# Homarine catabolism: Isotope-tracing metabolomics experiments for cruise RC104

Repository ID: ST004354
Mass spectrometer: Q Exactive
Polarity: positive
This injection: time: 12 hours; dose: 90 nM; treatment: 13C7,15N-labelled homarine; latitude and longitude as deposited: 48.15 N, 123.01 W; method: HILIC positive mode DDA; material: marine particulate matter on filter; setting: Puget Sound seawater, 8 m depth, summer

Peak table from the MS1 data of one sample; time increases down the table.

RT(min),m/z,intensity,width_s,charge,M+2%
6.26,140.107,1.0e4,27,-,-
6.26,73.532,9.6e3,11,-,-
6.26,114.066,9.3e3,15,-,-
6.26,138.025,9.1e3,18,-,-
6.26,237.196,9.0e3,18,-,-
6.26,213.147,8.9e3,38,-,-
6.29,158.117,2.1e4,32,-,-
6.29,146.043,1.8e4,11,-,-
6.29,213.095,1.2e4,23,-,-
6.29,304.284,1.2e4,11,-,-
6.29,400.244,9.0e3,57,-,-
6.31,536.165,1.4e4,49,-,-
6.31,136.021,1.3e4,48,-,-
6.31,126.066,1.3e4,22,-,-
6.31,188.024,1.2e4,11,-,-
6.31,162.076,1.1e4,19,-,-
6.31,229.199,9.4e3,94,-,-
6.31,126.091,8.6e3,22,-,-
6.31,128.107,8.5e3,42,-,-
6.31,352.047,7.7e3,20,-,-
6.31,112.062,7.3e3,12,-,-
6.31,249.013,6.5e3,12,-,-
6.33,145.985,1.6e4,12,-,-
6.33,158.096,1.0e4,40,-,-
6.33,278.211,9.9e3,35,-,-
6.33,275.175,9.3e3,87,-,-
6.33,108.068,9.3e3,19,-,-
6.33,475.297,7.9e3,9,-,-
6.33,202.216,7.8e3,78,-,-
6.33,156.102,7.3e3,28,-,-
6.33,248.201,7.1e3,16,-,-
6.33,186.185,6.9e3,14,-,-
6.35,146.533,1.7e4,8,-,-
6.35,103.055,1.3e4,30,-,-
6.35,215.089,9.4e3,10,-,-
6.35,138.969,8.5e3,12,-,-
6.35,399.394,8.0e3,15,-,-
6.35,216.066,7.9e3,64,-,-
6.35,241.911,6.8e3,11,-,-
6.37,136.971,8.4e3,10,-,-
6.37,124.095,8.3e3,47,-,-
6.37,132.056,7.7e3,23,-,-
6.37,210.050,6.7e3,28,-,-
6.39,156.138,7.8e3,31,-,-
6.39,247.165,7.4e3,54,-,-
6.42,225.937,1.9e4,19,-,-
6.42,316.284,1.1e4,11,-,-
6.42,680.480,8.5e3,15,-,-
6.42,107.049,8.0e3,20,-,-
6.44,195.123,1.7e4,20,-,-
6.44,212.033,1.3e4,78,-,-
6.44,181.986,9.5e3,18,-,-
6.44,180.952,8.6e3,19,-,-
6.44,103.956,7.2e3,8,-,-
6.44,186.222,7.2e3,14,-,-
6.47,175.140,1.1e4,21,-,-
6.47,218.139,8.0e3,28,-,-
6.47,258.929,6.6e3,14,-,-
6.49,96.064,7.8e3,30,-,-
6.49,148.034,7.7e3,54,-,-
6.49,144.081,7.0e3,12,-,-
6.49,217.107,6.5e3,33,-,-
6.51,147.984,8.7e3,22,-,-
6.51,121.078,8.7e3,16,-,-
6.54,145.985,1.9e4,134,-,-
6.54,157.170,1.2e4,22,-,-
6.54,60.058,8.9e3,8,-,-
6.54,171.138,8.2e3,30,-,-
6.54,229.191,8.0e3,37,-,-
6.54,140.082,7.0e3,57,-,-
6.55,128.131,3.6e4,25,-,-
6.55,167.083,1.5e4,23,-,-
6.55,199.108,1.1e4,24,-,-
6.55,173.130,1.0e4,20,-,-
6.55,127.125,7.0e3,26,-,-
6.55,227.154,6.6e3,36,-,-
6.57,190.050,1.0e4,91,-,-
6.57,231.251,7.8e3,32,-,-
6.60,170.117,7.7e3,68,-,-
6.63,367.332,8.3e3,43,-,-
6.65,210.134,1.7e4,39,-,-
6.65,115.095,7.0e3,60,-,-
6.67,182.102,2.4e4,25,-,-
6.67,165.076,1.4e4,27,-,-
6.70,84.058,2.8e4,16,-,-
6.70,151.086,8.0e3,49,-,-
6.70,214.180,7.4e3,32,-,-
6.72,155.118,8.7e3,58,-,-
6.74,108.068,7.0e3,59,-,-
6.82,188.092,2.9e4,25,-,-
6.82,195.123,1.1e4,25,-,-
6.82,138.066,9.9e3,63,-,-
6.82,142.086,8.2e3,36,-,-
6.82,188.027,7.9e3,29,-,-
6.84,89.060,7.5e3,57,-,-
6.89,215.089,1.0e4,48,-,-
6.92,95.049,8.6e3,10,-,-
6.97,141.066,8.7e3,26,-,-
6.99,138.043,1.7e4,19,-,-
6.99,231.929,9.0e3,95,-,-
7.02,94.546,2.9e4,32,-,-
7.04,159.028,2.1e4,25,-,-
7.04,95.049,1.1e4,13,-,-
7.04,246.145,8.4e3,49,-,-
7.07,99.056,3.8e4,25,-,-
7.07,176.128,2.0e4,15,-,-
7.07,87.056,7.0e3,78,-,-
7.07,208.181,6.9e3,22,-,-
7.09,162.112,9.8e3,16,-,-
7.09,168.069,8.3e3,39,-,-
7.09,188.128,6.6e3,39,-,-
7.11,84.058,2.6e4,19,-,-
7.11,78.956,2.2e4,103,-,-
7.11,256.059,1.0e4,90,-,-
7.11,106.972,8.8e3,51,-,-
7.11,227.102,8.6e3,29,-,-
7.11,115.557,7.3e3,48,-,-
7.14,201.052,1.1e4,30,-,-
7.16,250.080,1.0e4,14,-,-
7.16,114.105,7.6e3,33,-,-
7.18,120.102,7.1e3,23,-,-
7.21,168.946,1.3e4,69,-,-
7.21,60.058,7.3e3,42,-,-
7.23,219.046,1.3e4,8,-,-
7.23,122.970,8.2e3,57,-,-
7.26,154.050,1.4e4,20,-,-
7.26,196.064,1.0e4,23,-,-
7.26,138.091,6.7e3,18,-,-
7.28,162.112,2.7e4,16,-,-
7.28,148.097,1.6e4,18,-,-
7.28,166.975,7.4e3,73,-,-
7.30,310.129,1.4e4,14,-,-
7.30,234.918,1.0e4,62,-,-
7.30,365.204,8.4e3,14,-,-
7.32,85.051,2.9e4,18,-,-
7.32,126.703,9.5e3,11,-,-
7.32,77.073,8.9e3,22,-,-
7.32,150.112,8.7e3,27,-,-
7.32,127.444,8.1e3,12,-,-
7.32,286.141,8.0e3,22,-,-
7.32,197.092,7.2e3,32,-,-
7.35,229.122,3.3e4,19,-,-
7.35,226.211,7.6e3,81,-,-
7.35,60.058,7.1e3,18,-,-
7.37,338.160,3.3e4,22,1,-
7.37,283.129,1.9e4,18,-,-
7.37,202.918,1.8e4,89,-,-
7.37,206.046,1.3e4,18,-,-
7.37,157.028,8.4e3,52,-,-
7.37,183.160,7.0e3,54,-,-
7.40,94.546,3.8e4,30,-,-
7.40,151.144,1.3e4,11,-,-
7.40,131.162,8.9e3,75,-,-
7.40,521.358,6.7e3,7,-,-
7.42,104.107,1.6e4,26,-,-
7.42,128.079,9.1e3,17,-,-
7.42,180.102,9.0e3,85,-,-
7.42,181.163,8.4e3,80,-,-
7.42,155.118,7.2e3,10,-,-
7.42,240.232,7.0e3,24,-,-
7.44,158.100,9.9e3,17,-,-
7.46,162.112,2.4e4,8,-,-
7.46,117.066,1.4e4,20,-,-
7.46,232.963,1.1e4,76,-,-
7.49,130.967,7.9e3,56,-,-
7.49,156.150,6.9e3,15,-,-
7.49,126.091,6.7e3,12,-,-
7.51,226.936,1.6e4,65,-,-
7.51,115.557,9.6e3,14,-,-
7.51,238.116,8.2e3,8,-,-
7.51,134.032,8.2e3,14,-,-
7.51,113.071,7.4e3,85,-,-
7.53,162.112,2.9e4,7,-,-
7.53,84.058,2.9e4,28,-,-
7.53,195.123,1.3e4,17,-,-
7.53,202.921,1.1e4,70,-,-
7.53,113.048,9.3e3,26,-,-
7.53,148.993,6.8e3,12,-,-
7.56,88.113,1.1e4,28,-,-
7.56,340.028,9.4e3,36,-,-
7.56,292.908,7.1e3,46,-,-
7.58,116.002,6.9e3,26,-,-
7.60,96.064,8.3e3,34,-,-
7.60,213.093,7.1e3,75,-,-
7.60,133.099,7.0e3,10,-,-
7.60,140.068,6.9e3,6,-,-
7.63,116.127,1.1e4,79,-,-
7.63,198.112,6.7e3,77,-,-
7.63,136.971,6.6e3,15,-,-
7.65,162.112,2.2e4,5,-,-
7.65,215.088,1.4e4,12,-,-
7.65,317.078,1.4e4,22,-,-
7.65,192.123,8.0e3,10,-,-
7.65,158.117,7.3e3,21,-,-
7.65,352.259,6.8e3,8,-,-
7.67,118.419,2.8e4,5,-,-
7.67,95.049,2.4e4,17,-,-
7.67,334.089,9.5e3,5,-,-
7.67,159.030,8.8e3,9,-,-
7.67,151.087,7.6e3,14,-,-
7.69,161.092,1.4e4,19,-,-
7.69,137.027,1.3e4,11,-,-
7.69,186.185,1.2e4,9,-,-
7.69,187.126,1.1e4,46,-,-
7.69,126.077,9.6e3,30,-,-
7.69,212.074,8.4e3,71,-,-
7.69,316.044,8.0e3,9,-,-
7.72,189.123,2.0e4,24,-,-
7.72,130.050,1.0e4,8,-,-
7.72,167.049,8.6e3,32,-,-
7.72,140.997,8.5e3,8,-,-
7.72,115.050,7.7e3,8,-,-
7.74,217.089,2.0e4,27,-,-
7.74,245.095,1.4e4,29,-,-
7.74,172.097,1.1e4,99,-,-
7.74,110.072,1.1e4,52,-,-
7.74,269.010,9.4e3,15,-,-
7.74,270.148,8.6e3,39,-,-
7.76,215.089,2.4e4,10,-,-
7.76,228.207,1.3e4,32,-,-
7.76,167.013,1.3e4,15,-,-
7.76,392.287,1.1e4,26,-,-
7.76,162.984,1.1e4,68,-,-
7.76,190.090,9.1e3,8,-,-
7.76,114.055,8.9e3,25,-,-
7.76,125.045,8.7e3,40,-,-
7.76,182.118,8.3e3,94,-,-
7.76,359.138,7.2e3,12,-,-
7.76,239.021,6.5e3,16,-,-
7.78,174.112,3.6e4,23,-,-
7.78,60.058,1.5e4,30,-,-
7.78,141.113,1.3e4,141,-,-
7.78,196.080,1.2e4,106,-,-
7.78,237.987,8.1e3,22,-,-
7.78,273.126,8.0e3,33,-,-
7.78,213.160,7.0e3,9,-,-
7.81,102.055,1.8e4,12,-,-
7.81,261.143,1.2e4,15,-,-
7.81,153.050,1.1e4,17,-,-
7.81,102.536,1.0e4,16,-,-
7.81,222.112,8.6e3,47,-,-
7.81,77.039,8.5e3,12,-,-
7.83,158.154,1.2e4,41,-,-
7.83,216.094,1.2e4,31,-,-
7.83,236.073,1.0e4,17,-,-
7.83,428.275,9.9e3,8,-,-
7.85,118.019,3.9e4,17,-,-
7.85,356.191,1.8e4,12,-,-
7.85,118.113,1.6e4,15,-,-
7.85,118.057,1.6e4,20,-,-
7.85,162.076,1.5e4,13,-,-
7.85,115.095,1.2e4,15,-,-
7.85,213.094,1.2e4,16,-,-
7.85,112.076,1.2e4,45,-,-
7.85,188.941,1.1e4,86,-,-
7.87,206.025,1.9e4,105,-,-
7.87,95.049,1.6e4,11,-,-
7.87,165.064,1.3e4,10,-,-
7.87,291.069,1.2e4,42,-,-
7.87,229.994,1.2e4,15,-,-
7.87,275.175,1.2e4,9,-,-
7.89,98.072,2.2e4,47,-,-
7.89,60.058,1.9e4,17,-,-
7.89,384.402,1.6e4,46,-,-
7.89,172.152,1.4e4,27,-,-
7.89,355.368,1.3e4,13,-,-
7.89,272.142,1.3e4,16,-,-
7.89,192.062,1.3e4,58,-,-
7.89,257.149,1.1e4,54,-,-
7.89,233.038,1.1e4,13,-,-
7.89,152.036,9.0e3,42,-,-
7.89,90.526,8.8e3,31,-,-
7.91,152.056,2.7e4,9,-,-
7.91,170.970,2.4e4,18,-,-
7.91,231.028,2.3e4,12,-,-
7.91,166.050,2.0e4,110,-,-
7.91,195.088,1.8e4,62,-,-
7.91,235.165,1.6e4,12,-,-
7.91,213.095,1.3e4,19,-,-
7.91,130.050,1.2e4,15,-,-
7.91,96.958,1.0e4,74,-,-
7.91,93.034,8.5e3,20,-,-
7.94,118.102,3.6e4,13,-,-
7.94,118.072,3.5e4,7,-,-
7.94,118.071,3.0e4,13,-,-
7.94,118.100,2.9e4,23,-,-
7.94,155.054,2.2e4,8,-,-
7.94,162.929,1.7e4,41,-,-
7.94,118.055,1.4e4,7,-,-
7.94,392.287,1.2e4,25,-,-
7.94,244.263,1.2e4,56,-,-
7.94,170.129,1.1e4,39,-,-
7.94,191.139,1.0e4,13,-,-
7.94,94.053,9.6e3,93,-,-
7.96,61.040,3.5e4,27,-,-
7.96,118.104,1.6e4,11,-,-
7.96,118.115,1.3e4,7,-,-
7.96,208.093,1.1e4,45,-,-
7.96,101.079,8.8e3,11,-,-
7.96,261.946,8.4e3,36,-,-
7.98,133.032,2.7e4,22,-,-
7.98,133.072,2.5e4,20,-,-
7.98,95.050,2.1e4,19,-,-
7.98,102.055,1.5e4,15,-,-
7.98,267.109,1.2e4,12,-,-
7.98,396.394,1.1e4,99,-,-
7.98,290.269,1.1e4,72,-,-
7.98,88.113,9.0e3,8,-,-
8.00,84.058,3.0e4,31,-,-
8.00,268.104,2.2e4,19,-,-
8.00,177.054,1.7e4,32,-,-
8.00,162.984,1.5e4,12,-,-
8.00,165.063,1.4e4,10,-,-
8.00,148.043,1.2e4,11,-,-
8.00,134.096,1.2e4,20,-,-
8.00,136.946,1.1e4,36,-,-
8.00,224.164,1.1e4,105,-,-
8.00,371.326,8.7e3,36,-,-
8.00,181.163,8.2e3,22,-,-
8.03,164.057,2.9e4,16,-,-
8.03,274.057,2.3e4,99,-,-
8.03,111.044,1.2e4,10,-,-
8.03,93.022,1.1e4,85,-,-
8.03,95.086,9.8e3,119,-,-
8.03,158.081,9.7e3,58,-,-
8.03,106.972,7.8e3,15,-,-
8.03,239.142,7.7e3,53,-,-
8.05,137.980,1.2e4,38,-,-
8.05,145.072,7.8e3,21,-,-
8.05,89.060,7.5e3,10,-,-
8.07,141.031,3.1e4,19,-,-
8.07,256.129,1.3e4,11,-,-
8.07,158.986,1.2e4,136,-,-
8.07,138.027,1.0e4,28,-,-
8.07,109.102,8.8e3,14,-,-
8.07,158.096,8.3e3,8,-,-
8.07,121.094,7.3e3,8,-,-
8.07,63.064,6.5e3,17,-,-
8.09,207.059,2.5e4,90,-,-
8.09,124.004,2.3e4,64,-,-
8.09,191.111,2.0e4,82,-,-
8.09,231.134,1.9e4,9,-,-
8.09,289.175,1.3e4,35,-,-
8.09,157.170,9.3e3,40,-,-
8.09,182.081,8.2e3,12,-,-
8.09,164.981,8.2e3,38,-,-
8.09,240.232,7.3e3,8,-,-
8.12,137.984,2.7e4,43,-,-
8.12,311.966,8.6e3,39,-,-
8.14,269.088,2.4e4,21,-,-
8.14,314.145,1.4e4,19,-,-
8.14,147.984,1.0e4,40,-,-
8.14,101.035,6.8e3,15,-,-
8.16,187.945,9.0e3,17,-,-
8.16,117.102,8.0e3,108,-,-
8.16,213.092,7.7e3,45,-,-
8.16,193.020,7.7e3,11,-,-
8.16,198.008,7.0e3,27,-,-
8.16,300.977,6.5e3,14,-,-
8.19,84.058,2.8e4,10,-,-
8.19,258.145,1.1e4,17,-,-
8.19,60.058,1.0e4,11,-,-
8.19,333.081,7.4e3,28,-,-
8.19,237.196,6.6e3,36,-,-
8.21,195.974,2.0e4,55,-,-
8.21,317.078,9.7e3,28,-,-
8.21,173.128,8.9e3,17,-,-
8.21,111.067,8.1e3,18,-,-
8.23,265.049,9.8e3,26,-,-
8.23,236.953,8.6e3,25,-,-
8.23,170.117,7.8e3,13,-,-
8.23,144.065,6.7e3,39,-,-
8.26,123.007,1.8e4,35,-,-
8.26,303.959,9.5e3,33,-,-
8.26,195.122,8.8e3,30,-,-
8.26,199.006,8.6e3,36,-,-
8.28,218.139,3.5e4,21,-,-
8.28,267.976,1.5e4,35,-,-
8.28,356.191,1.3e4,46,-,-
8.28,151.012,9.7e3,24,-,-
8.28,239.964,9.2e3,50,-,-
8.28,229.199,8.7e3,24,-,-
8.28,269.974,7.3e3,13,-,-
8.30,203.955,1.2e4,39,-,-
8.30,127.087,1.0e4,126,-,-
8.30,259.008,9.6e3,6,-,-
8.30,110.060,7.1e3,51,-,-
8.30,284.988,6.6e3,23,-,-
8.33,160.108,2.5e4,16,-,-
8.33,159.092,1.3e4,25,-,-
8.33,536.165,8.2e3,78,-,-
8.33,275.175,6.9e3,53,-,-
8.35,155.982,2.1e4,30,-,-
8.35,237.001,7.9e3,28,-,-
8.35,158.096,6.9e3,17,-,-
8.38,211.108,2.2e4,48,-,-
8.38,188.070,1.8e4,23,-,-
8.38,226.103,1.1e4,39,-,-
8.38,240.022,8.9e3,35,-,-
8.38,150.027,7.3e3,47,-,-
